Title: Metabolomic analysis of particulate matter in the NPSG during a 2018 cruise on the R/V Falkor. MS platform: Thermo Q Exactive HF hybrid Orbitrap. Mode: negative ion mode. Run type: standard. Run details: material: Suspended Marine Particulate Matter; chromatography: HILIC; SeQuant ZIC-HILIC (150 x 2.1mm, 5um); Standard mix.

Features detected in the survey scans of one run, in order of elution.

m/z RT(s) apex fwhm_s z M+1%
370.892 1258 3.4e5 14 - -
280.906 1258 2.7e5 13 - -
278.941 1258 2.1e5 13 - -
330.900 1258 1.7e5 14 - -
321.901 1258 1.5e5 13 - -
206.937 1259 6.1e5 19 - -
239.923 1259 5.8e5 13 2 37
300.894 1259 2.9e5 17 - -
346.877 1259 1.5e5 12 - -
407.869 1259 1.4e5 13 - -
227.327 1259 1.3e5 6 - -
247.912 1260 2.3e5 15 - -
326.891 1260 2.0e5 8 - -
123.019 1261 2.7e5 8 - -
158.975 1261 2.2e5 24 - -
191.057 1261 2.0e5 14 - -
146.071 1261 2.0e5 10 - -
288.887 1261 1.5e5 5 - -
374.883 1261 1.3e5 11 - -
325.891 1262 4.9e5 20 - -
220.950 1262 4.0e5 20 - -
260.918 1262 3.0e5 14 - -
332.898 1262 2.0e5 5 - -
100.972 1262 1.1e5 12 - -
476.857 1263 2.2e5 10 - -
227.323 1263 2.1e5 8 - -
305.921 1263 2.1e5 16 - -
344.913 1263 1.7e5 9 - -
272.910 1263 1.6e5 17 - -
394.851 1264 5.8e5 34 - -
538.821 1264 3.1e5 28 - -
432.855 1264 1.8e5 9 - -
280.898 1264 1.5e5 17 - -
293.904 1265 2.8e5 22 - -
333.880 1265 2.5e5 13 - -
353.877 1265 2.4e5 19 - -
227.326 1266 2.4e5 5 - -
326.392 1266 2.3e5 12 - -
365.884 1266 6.2e5 20 - -
452.353 1266 4.1e5 6 - -
196.935 1266 3.0e5 22 - -
406.859 1266 2.6e5 17 - -
270.942 1266 2.3e5 10 - -
61.002 1267 6.1e5 4 - -
134.972 1267 1.1e5 7 - -
270.917 1268 4.3e5 33 - -
346.389 1268 3.3e5 16 - -
346.887 1268 2.9e5 21 - -
260.420 1268 2.3e5 15 - -
392.887 1268 2.2e5 16 - -
248.934 1268 2.0e5 15 - -
492.827 1268 1.9e5 5 - -
545.810 1268 1.9e5 9 - -
84.008 1268 1.6e5 12 - -
434.844 1269 5.1e5 32 - -
287.923 1269 4.8e5 20 - -
431.856 1269 4.2e5 31 - -
60.947 1269 3.9e5 34 - -
485.838 1269 3.7e5 30 - -
61.027 1269 3.2e5 18 - -
230.924 1269 3.1e5 12 - -
366.385 1269 2.7e5 18 - -
504.834 1270 6.3e5 30 - -
288.920 1270 4.8e5 28 - -
161.046 1271 3.7e5 8 - -
160.051 1271 3.3e5 15 - -
190.073 1271 2.5e5 16 - -
96.055 1271 2.4e5 6 - -
557.816 1272 5.6e5 13 2 44
121.040 1272 4.6e5 5 - -
147.067 1272 4.2e5 6 - -
152.046 1272 4.1e5 7 - -
202.073 1272 4.0e5 13 - -
187.062 1272 3.8e5 15 - -
173.046 1272 3.2e5 10 - -
114.019 1272 3.0e5 6 - -
146.035 1272 2.9e5 9 - -
432.356 1272 2.6e5 13 - -
198.078 1272 2.3e5 6 - -
69.008 1272 2.3e5 12 - -
135.055 1272 2.0e5 17 - -
205.072 1272 1.9e5 8 - -
180.925 1272 1.7e5 9 - -
140.045 1272 1.5e5 6 - -
354.892 1273 6.1e5 34 - -
227.322 1273 3.3e5 8 - -
564.823 1273 3.1e5 28 - -
399.371 1273 3.0e5 18 - -
411.369 1273 2.8e5 23 - -
60.974 1273 2.2e5 14 - -
324.400 1273 2.0e5 6 - -
682.770 1273 1.9e5 5 - -
366.883 1273 1.8e5 16 - -
485.339 1274 3.0e5 13 - -
505.335 1274 2.8e5 13 - -
60.870 1274 6.3e5 16 - -
556.806 1274 4.7e5 22 - -
379.875 1274 3.7e5 19 - -
61.027 1274 3.6e5 40 - -
558.816 1274 2.9e5 12 - -
